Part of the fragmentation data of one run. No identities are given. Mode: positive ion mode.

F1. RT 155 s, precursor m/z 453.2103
134.0437 1
160.9929 1
162.0359 1
188.0618 1
197.0830 1
215.1316 1
231.0855 1
237.0516 1
259.1207 1
265.0712 1
275.9670 1
290.1629 1
292.2467 1
412.1570 1
413.0727 1
424.2597 1
451.2126 8
453.2081 100

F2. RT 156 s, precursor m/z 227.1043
83.0511 7
95.1026 5
113.0220 5
127.0744 6
127.1090 4
135.0009 5
137.9976 5
144.9765 4
149.0597 6
169.0460 5
170.9683 5
174.0749 6
183.0797 8
189.0428 11
197.0621 5
205.0894 40
207.0511 5
227.1031 100

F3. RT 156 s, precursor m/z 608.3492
133.0859 16
153.0546 23
197.0830 10
215.0900 14
239.1477 9
241.1075 13
259.1174 28
285.1329 13
303.1441 47
347.1714 69
348.1730 14
391.1959 100
392.2005 13
435.2221 46
436.2279 13
559.2967 99
560.3015 24
608.3472 51

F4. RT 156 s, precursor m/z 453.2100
101.0633 15
151.1507 8
180.0828 8
225.0860 8
270.8843 9
302.1497 15
315.1446 27
318.9977 11
340.1062 8
347.1510 15
393.2052 8
420.8170 8
429.1622 11
439.5317 9
444.1510 10
450.6676 10
451.2064 37
453.2105 100

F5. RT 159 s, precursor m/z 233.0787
139.0379 7
165.0455 13
168.9243 7
172.1316 15
175.0342 8
193.0883 7
223.0889 4
229.0711 7
233.0790 100

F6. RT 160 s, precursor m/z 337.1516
117.0562 1
147.0493 2
153.0553 1
160.0588 2
161.0668 1
188.0705 2
189.0452 1
207.0535 4
224.0847 1
233.0706 6
249.1048 1
251.0833 3
262.1082 2
277.0983 3
293.1210 1
315.1367 3
321.1367 5
337.1508 100

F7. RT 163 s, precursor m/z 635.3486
109.0295 9
133.0849 17
153.0536 23
195.1230 15
215.0900 10
239.1516 11
241.1052 30
259.1183 27
285.1331 20
303.1425 25
329.1575 11
347.1691 55
391.1956 84
392.1992 19
435.2219 100
436.2218 23
479.2453 20
603.3223 22

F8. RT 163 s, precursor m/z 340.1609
98.9739 11
161.0116 6
167.0725 13
219.0806 8
224.7918 6
239.0678 9
249.1085 17
250.1162 9
259.1186 7
290.0834 7
311.0965 12
320.1060 46
321.1044 7
329.1070 31
337.6530 11
338.1548 46
338.6571 8
340.1593 100

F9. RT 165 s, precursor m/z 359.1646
153.0524 2
160.0567 2
173.0757 2
181.0501 2
182.0655 2
189.0461 2
207.0554 3
217.1038 4
233.0702 2
251.0802 2
259.1195 2
277.0950 3
305.1579 2
337.1540 2
344.1541 2
347.1730 2
349.1819 2
359.1644 100

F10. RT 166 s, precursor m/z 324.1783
89.0623 35
133.0873 100
151.0972 73
152.9465 26
153.0541 69
160.0542 28
175.0991 28
177.1119 26
181.0510 73
195.1201 42
209.1178 31
239.1464 35
260.1570 33
290.0988 59
299.0827 27
303.1535 35
307.7975 29
322.6605 42

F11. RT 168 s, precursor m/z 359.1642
109.0284 5
153.0558 3
161.0652 4
173.0787 8
183.0736 3
193.0596 3
207.0524 6
217.1036 8
233.0718 7
239.1492 3
251.0802 6
261.1289 6
277.0964 7
305.1527 2
335.1729 3
343.1478 5
347.1656 2
359.1654 100

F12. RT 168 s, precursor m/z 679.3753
133.0851 22
153.0573 32
177.1086 25
197.0834 19
239.1496 30
241.1104 26
259.1194 84
283.1761 26
285.1331 51
303.1459 100
347.1687 84
348.1743 29
391.1973 90
435.2228 95
479.2470 81
480.2550 26
647.3495 53
648.3481 18

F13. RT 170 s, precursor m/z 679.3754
133.0890 13
153.0540 41
197.0799 14
239.1502 12
241.1088 38
259.1140 20
285.1366 20
303.1438 79
329.1603 14
347.1704 100
348.1752 13
391.1968 94
392.2024 22
393.2052 13
435.2227 55
436.2221 15
647.3475 46
648.3531 15

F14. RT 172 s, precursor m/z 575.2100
187.0725 2
224.0639 2
249.1133 6
250.1090 2
251.1267 2
296.9402 2
476.1606 2
495.1422 2
506.1836 2
533.0683 2
560.1879 2
571.3246 2
572.2083 2
572.2396 2
572.3208 10
572.7076 5
573.3259 5
575.2120 100

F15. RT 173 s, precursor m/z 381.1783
161.0652 4
167.0642 3
173.0798 8
180.0545 4
189.0474 4
217.1057 10
239.0944 3
251.0851 4
261.1337 7
277.0981 9
291.1204 3
305.1615 5
305.1894 3
349.1819 8
357.1938 5
359.1616 5
365.1635 5
381.1786 100

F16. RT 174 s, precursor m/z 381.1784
151.0963 5
153.0545 5
173.0778 5
189.0444 4
195.1217 4
207.0518 7
210.0870 4
217.1065 4
233.0812 3
251.0784 6
277.0955 6
305.1559 3
321.1403 4
347.1687 3
359.1677 5
359.6601 3
365.1664 6
381.1775 100

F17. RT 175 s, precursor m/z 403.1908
109.0282 7
133.0875 6
173.0776 17
177.1132 4
195.1215 4
217.1043 17
233.0704 12
239.1503 4
241.1059 6
261.1299 18
277.1002 6
285.1313 6
305.1558 10
349.1832 8
379.1976 6
387.1778 8
391.1919 6
403.1899 100

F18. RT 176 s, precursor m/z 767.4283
109.0301 16
153.0522 20
241.1063 39
285.1349 65
303.1432 16
329.1577 14
347.1712 32
391.1919 34
392.2020 16
435.2262 82
436.2228 15
479.2485 100
480.2496 43
523.2743 84
524.2814 26
567.3076 41
568.3057 22
735.3976 35

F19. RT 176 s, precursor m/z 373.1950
87.0475 25
131.0737 24
133.0877 83
149.0640 25
151.0973 56
153.0580 39
173.0782 100
183.1541 23
197.0761 40
217.1015 60
261.1328 44
262.1375 32
298.8731 23
305.1594 29
308.9021 21
334.1187 24
343.1427 21
360.1056 25

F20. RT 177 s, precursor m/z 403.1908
133.0862 6
153.0573 8
160.0537 6
173.0802 11
177.1145 5
204.0844 7
217.1019 12
233.0704 13
251.0788 9
259.1208 5
261.1319 15
277.0963 8
303.1402 7
305.1585 16
349.1836 10
387.6771 6
393.2096 6
403.1898 100

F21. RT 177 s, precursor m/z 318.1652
133.1112 6
134.0900 5
166.0719 6
177.0566 4
181.0502 11
183.0735 6
208.0892 5
263.0959 5
272.1313 5
280.1621 5
283.1543 5
291.0667 6
305.0765 5
315.1635 4
315.6614 6
316.1617 8
316.6638 10
318.1637 100

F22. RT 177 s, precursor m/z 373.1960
89.0707 41
109.0293 58
129.0537 45
137.0618 65
163.0109 30
173.0791 100
179.1241 35
189.1042 33
197.1181 33
208.1007 47
226.1050 38
249.0882 39
261.0216 33
287.1294 40
305.1540 37
329.6955 44
357.1671 31
357.2304 33

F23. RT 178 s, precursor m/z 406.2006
89.0602 12
109.0273 7
133.0856 16
151.0957 17
153.0551 20
173.0791 9
177.1137 10
195.1229 28
239.1485 12
241.1096 10
261.1330 13
283.1768 10
303.1445 9
347.1715 10
391.1970 15
403.6944 20
404.1921 10
406.1983 100

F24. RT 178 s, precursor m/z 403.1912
89.0587 6
109.0270 8
129.0511 5
133.0883 6
151.1012 4
173.0800 11
177.1119 5
217.1084 9
233.0689 6
241.1086 5
251.0784 7
261.1335 7
305.1695 4
347.1733 5
349.1790 6
381.1758 5
391.1964 9
403.1915 100

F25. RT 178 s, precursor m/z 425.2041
133.0858 7
173.0783 14
177.1136 4
182.0700 5
189.0451 7
197.0781 5
217.1037 13
233.0696 6
241.1104 4
261.1317 14
277.0970 4
305.1592 8
347.1780 6
349.1787 12
391.1909 6
403.1953 4
409.1889 4
425.2043 100

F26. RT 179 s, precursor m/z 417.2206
89.0595 39
109.0298 63
133.0851 78
153.0559 31
173.0803 68
177.1151 26
195.1248 53
217.1055 100
241.1075 32
261.1298 81
303.1416 30
305.1570 83
306.1628 42
347.1677 30
349.1810 84
392.2115 35
393.2097 67
401.2040 30

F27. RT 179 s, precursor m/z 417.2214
89.0607 24
133.0860 24
153.0520 36
173.0778 52
177.1100 23
197.0817 25
217.1049 65
239.1504 28
241.1105 25
261.1301 100
305.1577 74
317.1531 20
347.1662 19
349.1775 79
391.1968 41
392.1904 18
393.2119 30
394.2131 23

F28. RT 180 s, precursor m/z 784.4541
151.0415 13
153.0555 17
177.1089 9
285.1289 24
329.1562 24
391.1964 21
435.2218 37
479.2501 27
523.2715 60
524.2713 16
567.2982 35
568.3082 10
569.3075 13
611.3227 9
611.3647 9
735.4084 28
736.4000 11
784.4520 100

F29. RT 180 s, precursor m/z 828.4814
109.0273 18
153.0562 17
329.1590 14
347.1724 9
366.1519 9
373.1909 10
391.1998 14
435.2208 21
436.2336 14
479.2529 31
480.2516 13
523.2808 25
551.7642 8
567.2958 27
652.9927 8
779.4182 24
825.9646 21
828.4774 100

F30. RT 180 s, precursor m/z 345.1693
105.0679 18
133.0626 16
137.0584 100
159.0290 23
163.0774 42
181.0550 25
184.0703 16
191.0302 19
195.1363 19
203.0295 19
222.0748 29
270.0249 17
272.0900 17
281.1244 30
295.1284 52
305.0456 16
327.1206 16
329.1281 36

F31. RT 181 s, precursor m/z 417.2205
89.0608 27
133.0864 83
151.0981 25
153.0549 50
173.0814 60
177.1143 24
195.1271 34
217.1060 100
218.1074 19
239.1488 36
261.1302 92
303.1482 27
305.1601 64
306.1574 26
347.1698 26
349.1783 29
391.1943 52
393.2144 28

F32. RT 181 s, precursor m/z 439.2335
89.0615 16
109.0291 32
133.0862 35
153.0539 34
173.0784 67
195.1242 25
217.1070 70
239.1500 21
241.1075 25
261.1312 100
262.1399 21
305.1559 59
347.1664 21
349.1866 49
391.2003 20
393.2055 27
435.2309 22
437.2416 25

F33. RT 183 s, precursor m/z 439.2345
89.0592 22
133.0869 71
153.0539 38
173.0779 45
195.1247 34
217.1050 48
239.1484 39
241.1024 13
261.1304 100
305.1573 55
317.1546 14
339.1709 14
347.1644 20
349.1888 15
391.1940 16
393.2123 29
437.2286 14
439.2295 32

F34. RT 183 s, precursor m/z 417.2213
109.0270 17
133.0879 26
153.0557 50
173.0815 21
177.1114 36
195.1252 50
213.1438 18
217.1009 19
217.1367 18
239.1474 18
241.1035 28
242.1169 18
261.1322 100
282.1419 24
305.1511 27
349.1833 40
391.1946 32
393.2130 24

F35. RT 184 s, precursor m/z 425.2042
89.0612 29
133.0874 35
182.0705 39
195.1236 43
203.0723 24
207.0501 25
207.0874 24
219.0997 23
233.0737 25
239.1482 46
261.1297 50
285.0657 23
347.1761 27
349.1864 35
391.1893 46
413.1786 25
423.2156 23
425.1994 100

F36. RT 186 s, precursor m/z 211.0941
95.0515 4
109.0606 6
109.0990 3
113.0969 4
114.9369 3
133.1040 5
135.1140 11
137.0290 4
149.1324 5
150.0627 5
167.0744 7
185.0779 5
188.0814 5
192.9898 5
195.1245 4
195.2270 1
211.0937 100

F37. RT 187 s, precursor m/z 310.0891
97.0339 39
123.1178 35
133.1016 38
135.0460 49
181.0558 29
183.0800 49
195.1051 30
230.9373 35
234.9913 30
235.0981 44
237.0242 41
245.0768 42
248.1060 45
249.1526 35
255.1695 43
263.0794 32
275.1334 46
308.1535 100

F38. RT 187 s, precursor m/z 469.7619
89.0597 45
109.0281 30
133.0862 33
171.0630 16
173.0793 25
195.1235 27
217.1057 42
233.0659 17
239.1496 33
241.1071 23
261.1295 100
277.0977 17
305.1584 67
347.1747 22
349.1815 73
393.2063 36
435.2180 21
445.2304 25

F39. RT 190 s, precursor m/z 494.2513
89.0600 9
204.0814 9
239.1439 8
261.1305 17
277.0935 10
283.1785 9
305.1572 17
327.2079 15
349.1836 13
393.2097 13
406.1184 8
435.2302 14
475.7239 8
479.2551 8
491.2524 11
491.7525 23
492.2520 21
494.2541 100

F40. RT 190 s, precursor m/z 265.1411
99.0775 10
123.1142 6
158.0259 16
171.0785 10
171.1177 10
176.0783 15
188.9871 3
202.1099 11
207.0949 7
230.9329 7
234.9881 9
240.9370 10
247.2734 9
248.9427 10
249.1073 12
249.1448 15
263.0789 5
265.1402 100

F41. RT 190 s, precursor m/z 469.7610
89.0574 56
109.0269 69
133.0862 72
153.0514 67
173.0808 64
177.1104 73
239.1564 54
261.1361 67
267.1514 42
349.1861 55
391.1968 100
417.2189 60
435.2234 57
445.2337 40
451.2001 56
454.7145 39
467.2632 71
467.9039 42

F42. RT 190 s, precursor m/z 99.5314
79.0186 73
88.0236 100
90.8821 6
97.0285 31

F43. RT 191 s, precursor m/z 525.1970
176.0408 19
181.0501 100
199.0579 18
224.0719 19
267.0871 18
270.0312 19
343.0963 42
352.2090 17
361.1455 18
375.8342 20
397.0251 28
491.7591 18
502.2318 93
502.7318 60
503.2357 22
504.2119 20
507.5027 18
516.7101 17

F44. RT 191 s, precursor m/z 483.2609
157.0902 29
217.1039 79
239.1483 35
241.1023 28
261.1277 46
262.1385 34
305.1541 100
307.1635 38
327.2007 45
349.1858 46
373.1885 27
434.2837 25
449.2540 34
454.0171 25
464.8698 28
465.8550 25
481.2778 30
483.2603 44

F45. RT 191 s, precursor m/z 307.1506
137.0587 9
143.1062 10
164.0484 7
194.0599 10
211.0721 16
224.0376 11
224.9932 9
227.0958 10
232.9213 12
245.0942 9
257.1222 10
266.2126 7
289.1820 10
291.1260 15
297.0747 11
298.1526 14
305.1403 13
307.1530 100

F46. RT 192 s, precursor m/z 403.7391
133.0854 77
170.0677 31
177.1150 100
210.1167 30
210.1321 32
232.1369 36
254.0444 30
276.1618 31
295.1312 30
311.0625 29
327.2103 47
365.1544 29
381.2010 56
393.7474 36
395.2249 85
395.3333 35
395.7288 65
396.2267 30

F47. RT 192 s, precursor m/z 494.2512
217.1784 22
239.1524 20
261.1308 22
266.9478 22
276.0505 20
278.1579 22
279.0857 18
283.1745 24
305.1558 19
313.0927 17
349.1824 35
371.2262 25
373.1898 20
435.2254 22
491.2396 57
491.7458 21
492.2485 19
494.2498 100

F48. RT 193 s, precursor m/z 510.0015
181.0511 57
210.0788 21
211.9550 22
236.9604 29
247.9319 29
328.1224 21
340.9313 20
343.1092 38
433.2785 20
449.9934 26
476.5346 21
489.2568 34
498.4946 40
498.5321 27
498.5998 27
507.2880 42
507.5009 100
507.9945 34

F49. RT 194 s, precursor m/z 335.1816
81.0683 12
107.0848 12
122.0734 12
141.0392 15
151.0965 14
199.0948 13
213.0815 15
223.1413 12
235.8968 18
270.9791 11
289.0069 14
291.1570 14
299.0497 11
307.1354 15
317.1720 13
319.2814 14
333.1299 16
335.1843 100

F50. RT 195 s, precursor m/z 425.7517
89.0598 82
107.0677 21
133.0851 79
144.0776 24
166.0899 73
177.1161 47
188.0996 27
201.1132 25
217.1080 19
221.1387 24
233.0748 16
233.1794 19
254.1421 18
265.1613 24
306.1430 18
309.1514 19
417.2413 100
417.7511 16

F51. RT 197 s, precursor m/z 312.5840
85.1015 6
98.9761 8
160.9915 12
179.0007 8
181.0497 100
182.0537 13
197.0114 11
201.0088 7
215.0215 30
219.0216 8
230.9936 9
237.0256 11
267.0606 11
283.0260 12
285.0663 26
286.0681 10
295.0517 36
301.0748 67

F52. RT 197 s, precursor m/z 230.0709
105.0339 60
106.0376 8
145.0183 4
149.0582 9
150.0649 6
150.0865 4
151.0749 4
160.9881 6
179.0042 4
181.0449 6
197.0132 15
198.0166 8
207.0551 6
212.1015 8
215.0227 25
218.9832 4
225.0617 5
230.0706 100

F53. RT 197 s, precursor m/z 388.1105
145.0149 5
160.9895 8
161.0163 6
179.0036 14
181.0512 74
197.0083 7
215.0274 6
233.0863 7
249.1132 5
259.0811 5
267.0525 9
283.0877 5
285.0648 15
287.1027 6
305.0776 7
307.0800 6
369.2546 6
388.1093 100

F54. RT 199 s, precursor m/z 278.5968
109.1031 15
143.0846 14
177.0623 18
186.0601 21
194.0624 20
211.0757 21
215.9250 17
220.0766 20
223.0826 18
225.0961 19
231.0490 14
240.0778 15
243.0859 15
258.0813 17
261.1298 27
263.0611 16
267.0876 100
268.0919 15

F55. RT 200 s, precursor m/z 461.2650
89.0600 56
107.0766 9
108.0765 13
117.0904 12
133.0854 100
134.0950 16
162.0827 9
177.1122 66
188.1003 17
195.1260 11
210.1145 10
239.1534 15
283.1765 12
327.2009 20
388.8882 11
397.1164 11
458.7536 9
461.2661 18

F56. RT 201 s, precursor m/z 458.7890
89.0598 67
117.0891 12
133.0864 100
144.0812 11
175.0954 17
177.1127 56
199.1260 11
221.1412 22
232.1443 8
233.0751 8
283.1737 36
301.1080 8
353.2207 8
397.2393 8
428.4846 7
441.2565 9
450.7677 12
457.1975 12

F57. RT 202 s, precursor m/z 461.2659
89.0557 29
133.0886 100
144.0736 31
166.1019 34
178.1163 54
181.0493 27
185.1029 34
217.0746 28
233.0727 30
251.1541 67
283.1813 72
297.1460 28
405.1796 29
418.6875 35
458.2206 31
459.1572 36
459.2762 32
459.4642 37

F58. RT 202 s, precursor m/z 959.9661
191.0695 15
195.0785 18
227.1036 14
271.0977 13
307.1071 13
327.1210 13
332.0919 18
373.9342 13
396.1212 16
517.7554 19
575.9745 16
595.8339 19
660.7328 16
731.7755 14
733.6027 20
768.7212 16
818.7156 18
959.9632 100

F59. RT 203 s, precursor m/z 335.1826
97.0608 14
145.0536 11
151.0358 8
173.1038 11
186.0717 10
187.9702 9
189.1084 10
205.0946 14
213.0908 12
233.0676 8
247.1791 9
253.8912 9
277.0978 10
278.1028 9
281.2067 8
308.9092 10
333.1480 9
335.1837 100

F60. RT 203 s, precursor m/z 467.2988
89.0630 35
133.0674 30
177.1161 59
215.1077 34
218.0496 42
256.8908 32
298.0824 46
304.0610 34
313.1011 30
314.0861 36
344.2885 39
350.2068 43
353.1240 39
390.8992 32
428.8445 41
461.7614 33
464.8725 39
465.2540 100

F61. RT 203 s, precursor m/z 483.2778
89.0594 55
133.0861 100
134.0883 10
166.0851 8
175.0973 17
177.1112 49
178.1121 14
199.0928 9
221.1379 23
232.1326 8
239.1451 8
261.1364 11
283.1750 20
309.1939 15
353.2135 9
423.1931 9
472.2938 10
472.7861 8

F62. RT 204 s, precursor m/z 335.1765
169.9814 7
177.1094 7
183.0814 9
189.0435 7
196.0882 14
198.0980 10
207.0523 14
218.0974 9
250.9402 10
251.0819 19
260.8737 11
268.9739 8
277.0987 16
306.1548 10
319.2638 7
332.8739 8
333.0624 81
335.1779 100

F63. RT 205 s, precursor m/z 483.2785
89.0605 100
133.0864 56
139.0349 18
154.0624 19
177.1132 24
221.1392 24
244.1018 18
265.1679 29
285.1483 24
291.1042 18
314.8582 21
375.1368 20
394.1200 18
476.5084 29
481.1991 17
481.2365 28
481.3009 22
483.2791 51

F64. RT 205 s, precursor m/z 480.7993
89.0603 25
133.0849 100
173.0784 22
177.1262 21
221.1362 27
232.1254 19
233.2085 21
239.1399 27
268.1362 17
285.1204 19
303.1402 16
347.1861 19
406.2860 19
427.0381 19
432.1304 18
478.2626 26
479.2278 50
479.2703 29

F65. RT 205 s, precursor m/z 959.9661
179.1004 62
190.9974 68
311.0819 95
386.1304 59
401.2339 67
441.1460 58
457.1358 59
522.2546 69
527.1915 63
602.8512 65
612.8077 67
717.8170 87
766.0035 76
826.3448 59
867.3986 64
873.1592 70
957.3352 88
959.9556 100

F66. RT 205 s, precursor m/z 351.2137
171.1245 3
193.1242 3
203.1031 3
207.0554 3
217.1071 3
235.0947 9
245.0047 3
251.9108 3
277.1072 6
283.1861 3
294.1748 3
307.1283 3
333.2045 6
334.2039 4
335.2234 3
337.2520 3
349.2005 6
351.2144 100

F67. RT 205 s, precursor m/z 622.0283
194.9718 9
247.8954 8
263.1192 9
269.9294 10
283.9538 8
311.0828 38
311.1823 16
312.0867 10
332.9479 11
333.0732 8
351.9580 8
393.9615 8
455.9991 9
496.8038 9
499.9127 11
540.0081 22
567.0912 8
622.0320 100

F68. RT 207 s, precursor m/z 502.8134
89.0600 81
102.0660 11
131.0736 11
133.0853 100
134.0952 10
166.0880 15
177.1128 79
188.1029 12
221.1374 15
232.1321 11
243.1542 8
283.1756 14
287.1769 8
327.2031 13
371.2245 11
398.2460 8
494.3036 13
502.8159 13

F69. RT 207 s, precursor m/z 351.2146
144.0723 4
183.0832 3
207.0507 3
215.0576 4
219.0375 3
239.0632 4
240.1221 4
244.9070 3
249.1094 3
265.1358 3
273.1877 4
273.9382 3
276.9928 5
333.0557 7
347.1367 3
348.7413 3
349.2012 12
351.2137 100

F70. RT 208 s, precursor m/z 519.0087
89.0590 64
117.0932 9
131.0697 8
133.0860 100
134.0908 12
159.1019 7
177.1109 53
221.1370 14
243.1546 7
265.1652 8
283.1791 12
371.2187 7
498.5119 11
507.4970 13
508.0081 9
516.2833 23
516.7835 19
517.2914 8

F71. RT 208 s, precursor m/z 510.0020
175.0926 13
177.1137 17
181.0437 13
191.0907 15
220.1252 14
262.1314 15
316.0900 11
319.0815 12
319.9447 11
345.0974 12
369.2387 12
424.4619 14
432.7968 14
451.2867 13
498.4886 44
507.5052 100
508.0040 17
509.9999 13

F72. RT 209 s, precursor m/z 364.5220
97.0651 41
103.0795 53
131.0703 52
157.0833 41
183.0802 40
189.0445 100
189.0896 49
207.0651 41
225.0653 47
225.0847 55
229.1500 40
233.0682 60
248.7939 56
251.0792 37
262.1309 46
270.1228 41
295.1187 39
346.8719 35

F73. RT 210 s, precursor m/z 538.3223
87.0465 9
89.0594 53
91.0752 4
117.0897 4
133.0866 100
155.1007 10
164.1048 5
175.0958 11
177.1120 70
178.1147 10
199.1279 12
219.1253 6
221.1388 27
222.1391 9
223.1468 5
239.1465 9
243.1499 4
283.1800 11

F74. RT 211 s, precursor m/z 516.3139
95.0840 46
154.1415 53
177.1130 56
218.0479 38
221.9466 42
248.1197 38
288.8976 64
318.0601 37
347.1543 38
351.2067 37
357.9405 36
401.1447 43
439.1176 37
462.8355 37
501.3408 39
507.4959 100
509.9872 45
514.2179 37

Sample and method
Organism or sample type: Homo sapiens
MS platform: maXis
Extract: ethanol-water 1:1
Material: facial skin swab
Method: C18 reverse phase, ESI positive, maXis
Clinical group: healthy
Data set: Shiseido skin samples
Accession: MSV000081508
